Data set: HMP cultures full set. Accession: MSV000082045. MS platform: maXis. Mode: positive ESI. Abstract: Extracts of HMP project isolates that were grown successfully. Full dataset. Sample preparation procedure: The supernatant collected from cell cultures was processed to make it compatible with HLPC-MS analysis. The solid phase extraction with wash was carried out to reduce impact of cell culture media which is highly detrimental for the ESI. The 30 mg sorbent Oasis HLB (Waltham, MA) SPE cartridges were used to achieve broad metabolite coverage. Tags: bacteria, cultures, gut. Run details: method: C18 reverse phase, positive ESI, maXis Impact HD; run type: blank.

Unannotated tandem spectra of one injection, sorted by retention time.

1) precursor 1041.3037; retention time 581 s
BIG PEAKS (>33%): 225.041 239.095 285.008 299.061 355.070 359.027 371.101 372.100 429.088 445.121

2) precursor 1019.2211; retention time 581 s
BIG PEAKS (>33%): 225.042 239.094 299.059 429.091 503.109 1019.225 | MID-SIZE PEAKS (8-33%): 167.057 355.066 359.031 541.120

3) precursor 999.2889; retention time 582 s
BIG PEAKS (>33%): 299.061 355.069 371.101 445.119 | MID-SIZE PEAKS (8-33%): 223.063 225.042 285.009 372.102 373.100 429.090

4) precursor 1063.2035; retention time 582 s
BIG PEAKS (>33%): 1003.249 1004.247 1005.243 1006.243 1063.207 | MID-SIZE PEAKS (8-33%): 372.102 1007.235 1008.241 1061.214 1061.318

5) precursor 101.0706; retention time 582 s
BIG PEAKS (>33%): 101.070 | MID-SIZE PEAKS (8-33%): 83.083

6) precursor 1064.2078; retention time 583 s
BIG PEAKS (>33%): 1003.236 1064.210 | MID-SIZE PEAKS (8-33%): 1003.180 1004.242 1005.245 1006.225 1007.248 1061.205 1061.306 1062.298

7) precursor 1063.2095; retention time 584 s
BIG PEAKS (>33%): 1063.212 | MID-SIZE PEAKS (8-33%): 299.060 1003.245 1004.243 1005.248 1061.206 1061.308 | SMALL PEAKS (<8%): 285.007 371.099 1006.226

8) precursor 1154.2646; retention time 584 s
BIG PEAKS (>33%): 1154.261 | SMALL PEAKS (<8%): 224.065 299.062 355.065 356.070 371.099 372.105 373.105 445.120 1152.310

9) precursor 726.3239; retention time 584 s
BIG PEAKS (>33%): 326.966 344.974 400.985 415.036 418.995 489.056 490.057 491.055 505.086 | MID-SIZE PEAKS (8-33%): 359.030

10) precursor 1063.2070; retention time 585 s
BIG PEAKS (>33%): 1063.215 | MID-SIZE PEAKS (8-33%): 299.057 356.068 1003.240 1004.254 1061.311 | SMALL PEAKS (<8%): 225.041 430.095 1059.304 1061.253

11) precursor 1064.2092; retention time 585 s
BIG PEAKS (>33%): 1064.215 | MID-SIZE PEAKS (8-33%): 167.058 | SMALL PEAKS (<8%): 225.039 227.039 241.090 299.062 357.072 372.099 1061.373 1062.267

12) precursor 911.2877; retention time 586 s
BIG PEAKS (>33%): 911.288 | MID-SIZE PEAKS (8-33%): 239.097 729.138 907.354 908.294 909.292 909.347 | SMALL PEAKS (<8%): 101.072 299.061 355.067

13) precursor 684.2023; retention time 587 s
BIG PEAKS (>33%): 239.094 355.070 359.030 429.089 430.090 | MID-SIZE PEAKS (8-33%): 149.044 225.042 299.062 431.088 684.204

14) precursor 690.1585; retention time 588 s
BIG PEAKS (>33%): 431.085 432.087 690.159 | MID-SIZE PEAKS (8-33%): 149.046 225.041 226.041 356.069 360.030 361.026 430.090

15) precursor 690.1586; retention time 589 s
BIG PEAKS (>33%): 431.087 432.091 690.157 | MID-SIZE PEAKS (8-33%): 225.042 227.037 357.069 361.028 430.089 433.085 687.204

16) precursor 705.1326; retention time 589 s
BIG PEAKS (>33%): 705.133 | SMALL PEAKS (<8%): 101.068 181.011 237.975 261.074 276.956 355.070 429.101 489.054 491.167

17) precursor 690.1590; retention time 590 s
BIG PEAKS (>33%): 690.160 | MID-SIZE PEAKS (8-33%): 149.044 167.055 225.043 227.040 239.094 361.028 430.089 431.090 432.087

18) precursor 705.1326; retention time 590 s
BIG PEAKS (>33%): 705.134 | SMALL PEAKS (<8%): 80.937 109.097 221.099 241.064 326.962 346.988 500.066 703.004 703.209

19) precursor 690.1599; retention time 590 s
BIG PEAKS (>33%): 690.160 | MID-SIZE PEAKS (8-33%): 239.095 356.068 357.067 361.024 430.093 431.087 432.087 687.203 | SMALL PEAKS (<8%): 358.067

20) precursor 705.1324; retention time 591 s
BIG PEAKS (>33%): 705.132 | SMALL PEAKS (<8%): 109.099 110.067 198.127 261.073 357.071 371.102 471.155 702.214 703.244

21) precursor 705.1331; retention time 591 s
BIG PEAKS (>33%): 705.133 | SMALL PEAKS (<8%): 109.101 127.114 175.990 225.051 434.063 440.894 702.212 703.227 703.537

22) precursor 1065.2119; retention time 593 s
BIG PEAKS (>33%): 1063.208 1065.209 | SMALL PEAKS (<8%): 266.998 283.047 373.101 418.998 1061.276 1062.304 1063.319

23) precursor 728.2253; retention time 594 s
BIG PEAKS (>33%): 223.062 225.042 281.051 297.083 299.061 355.070 356.071 371.102 372.102 429.088

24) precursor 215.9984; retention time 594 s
BIG PEAKS (>33%): 87.978 173.989 | MID-SIZE PEAKS (8-33%): 80.948 87.949 94.040 160.070 173.086 174.013 175.109 199.098

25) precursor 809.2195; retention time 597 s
BIG PEAKS (>33%): 237.079 238.080 809.216 | MID-SIZE PEAKS (8-33%): 223.061 239.075 311.100 | SMALL PEAKS (<8%): 101.068 207.066 224.066 225.044

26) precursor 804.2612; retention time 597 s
BIG PEAKS (>33%): 237.080 | MID-SIZE PEAKS (8-33%): 223.064 238.079 239.075 | SMALL PEAKS (<8%): 207.068 224.064 311.096 313.098

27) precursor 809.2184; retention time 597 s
BIG PEAKS (>33%): 237.079 238.081 809.220 | MID-SIZE PEAKS (8-33%): 223.063 239.080 | SMALL PEAKS (<8%): 224.064 225.061 240.077 312.098 757.216

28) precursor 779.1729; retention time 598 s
BIG PEAKS (>33%): 237.078 238.081 779.171 | MID-SIZE PEAKS (8-33%): 223.064 239.079 | SMALL PEAKS (<8%): 207.065 240.074 344.979 361.032 776.210

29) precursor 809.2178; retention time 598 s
BIG PEAKS (>33%): 237.078 809.217 | MID-SIZE PEAKS (8-33%): 223.061 238.080 239.077 | SMALL PEAKS (<8%): 207.065 224.063 225.052 240.071 311.098

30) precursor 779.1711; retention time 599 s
BIG PEAKS (>33%): 237.080 779.170 | MID-SIZE PEAKS (8-33%): 238.079 239.075 | SMALL PEAKS (<8%): 207.068 223.063 281.054 300.064 311.099 505.107

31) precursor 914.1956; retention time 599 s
BIG PEAKS (>33%): 914.194 | SMALL PEAKS (<8%): 124.088 223.063 355.065 356.070 357.065 371.100 373.095 911.291 912.282

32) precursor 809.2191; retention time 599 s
BIG PEAKS (>33%): 237.080 809.220 | MID-SIZE PEAKS (8-33%): 217.952 223.060 238.080 239.077 301.051 317.874 412.919 807.205

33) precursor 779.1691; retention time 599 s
BIG PEAKS (>33%): 237.079 238.081 779.171 | MID-SIZE PEAKS (8-33%): 117.062 195.971 223.059 235.962 239.078 300.064 504.107

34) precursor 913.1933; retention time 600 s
BIG PEAKS (>33%): 913.195 | MID-SIZE PEAKS (8-33%): 226.951 285.009 299.061 355.069 371.102 372.105 373.094 446.118 | SMALL PEAKS (<8%): 281.049

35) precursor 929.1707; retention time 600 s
BIG PEAKS (>33%): 929.169 | MID-SIZE PEAKS (8-33%): 226.949 | SMALL PEAKS (<8%): 158.966 195.968 235.967 320.870 353.927 488.860 728.800 927.262

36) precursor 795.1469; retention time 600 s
BIG PEAKS (>33%): 795.144 | MID-SIZE PEAKS (8-33%): 158.963 226.949 272.916 287.920 362.922 448.945 476.943 524.812 556.868

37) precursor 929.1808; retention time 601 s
BIG PEAKS (>33%): 929.178 | SMALL PEAKS (<8%): 158.966 166.055 177.118 216.003 226.935 266.146 305.900 602.708 913.727
